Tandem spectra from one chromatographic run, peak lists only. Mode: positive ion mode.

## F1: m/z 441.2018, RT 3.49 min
177.0539 = 100%, 441.2046 = 56%, 265.1557 = 42%, 145.0290 = 31%, 178.0556 = 16%, 291.1318 = 10%, 266.1548 = 6%, 423.1985 = 6%, 423.1733 = 5%, 265.0735 = 5%, 146.0297 = 4%, 385.1060 = 4%, 149.0571 = 4%, 267.1564 = 4%.

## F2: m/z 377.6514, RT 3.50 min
366.1472 = 100%, 375.1548 = 37%, 357.1421 = 19%, 161.0130 = 15%, 232.9943 = 15%, 159.1214 = 14%, 367.1696 = 14%, 223.0157 = 12%, 233.1730 = 12%, 331.2012 = 11%, 348.1388 = 11%, 131.0844 = 11%, 134.9997 = 10%, 375.6520 = 10%.

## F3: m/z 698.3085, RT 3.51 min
521.2744 = 100%, 698.3117 = 54%, 522.2921 = 28%, 522.2663 = 21%, 445.1765 = 16%, 465.0779 = 14%, 521.3334 = 14%, 573.2538 = 13%, 257.1857 = 12%, 521.2228 = 12%, 266.0601 = 11%, 471.3005 = 11%, 606.1147 = 11%, 610.6213 = 11%.

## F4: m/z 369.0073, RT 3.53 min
229.9246 = 100%, 243.9384 = 71%, 269.0585 = 63%, 348.0100 = 62%, 247.9322 = 60%, 325.9934 = 59%, 348.9752 = 59%, 175.1034 = 57%, 358.0034 = 54%, 151.1123 = 47%, 306.0468 = 46%, 367.0783 = 46%, 156.9934 = 44%, 213.1219 = 44%.

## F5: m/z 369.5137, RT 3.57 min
117.0929 = 100%, 246.9162 = 79%, 247.9288 = 79%, 353.9517 = 47%, 165.0012 = 45%, 117.0669 = 44%, 161.0824 = 44%, 321.1436 = 44%, 349.0143 = 44%, 359.1486 = 44%, 362.1462 = 44%, 355.9576 = 41%, 86.0928 = 40%, 296.3470 = 40%.

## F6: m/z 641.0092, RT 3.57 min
641.0059 = 100%, 602.0281 = 47%, 631.8248 = 15%, 573.5597 = 14%, 622.0300 = 14%, 126.0534 = 12%, 597.1720 = 12%, 263.9051 = 11%, 511.0488 = 11%, 223.1391 = 10%, 99.9907 = 10%, 417.1640 = 10%, 87.0999 = 10%, 126.1288 = 10%.

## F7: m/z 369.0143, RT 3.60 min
247.9359 = 100%, 349.0049 = 70%, 358.0057 = 68%, 360.0097 = 67%, 338.7397 = 64%, 311.9456 = 53%, 118.9795 = 51%, 160.9286 = 44%, 187.9895 = 44%, 121.0998 = 37%, 176.0675 = 37%, 310.9405 = 37%, 79.0542 = 36%, 233.9661 = 36%.

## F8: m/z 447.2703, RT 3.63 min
447.2721 = 100%, 205.1586 = 10%, 427.1604 = 10%, 230.1413 = 9%, 243.1400 = 9%, 373.2664 = 9%, 133.0475 = 8%, 413.2952 = 8%, 79.0497 = 8%, 318.0805 = 8%, 334.1407 = 7%, 422.5035 = 7%, 444.3009 = 7%, 365.0656 = 7%.

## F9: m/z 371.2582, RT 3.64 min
353.2469 = 100%, 348.9950 = 82%, 360.0056 = 63%, 247.9369 = 58%, 297.9905 = 50%, 335.2348 = 48%, 331.2457 = 47%, 299.9028 = 37%, 339.0040 = 36%, 121.1025 = 35%, 181.0949 = 35%, 335.6585 = 34%, 337.6847 = 33%, 146.1085 = 30%.

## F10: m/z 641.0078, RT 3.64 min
640.9990 = 100%, 602.0261 = 50%, 497.5480 = 49%, 537.0098 = 45%, 603.0245 = 42%, 313.2780 = 33%, 320.1941 = 31%, 287.9251 = 30%, 495.1918 = 30%, 372.8645 = 29%, 421.1359 = 28%, 466.7724 = 28%, 548.6932 = 28%, 91.0401 = 27%.

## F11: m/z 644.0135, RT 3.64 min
644.0113 = 100%, 640.9979 = 22%, 602.0273 = 18%, 641.5106 = 10%, 389.7465 = 6%, 542.0066 = 5%, 602.1850 = 5%, 603.0416 = 5%, 241.0440 = 5%, 200.9811 = 5%, 639.2193 = 4%, 95.0856 = 4%, 419.6531 = 4%, 543.3342 = 4%.

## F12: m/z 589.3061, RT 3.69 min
343.1649 = 100%, 589.3019 = 52%, 344.1670 = 46%, 465.2349 = 15%, 410.6732 = 12%, 346.2068 = 9%, 587.3406 = 9%, 328.7306 = 9%, 569.2549 = 9%, 134.9961 = 9%, 540.3303 = 9%, 428.0269 = 8%, 273.1369 = 8%, 475.2641 = 8%.

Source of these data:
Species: Homo sapiens
Acquired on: impact
Sample: extract: ethanol-water (9:1); clinical group: healthy; material: feces; time: day 18; method: C18 reverse phase, ESI positive, Maxis Impact HD
Project: Malawi Legume Study
MassIVE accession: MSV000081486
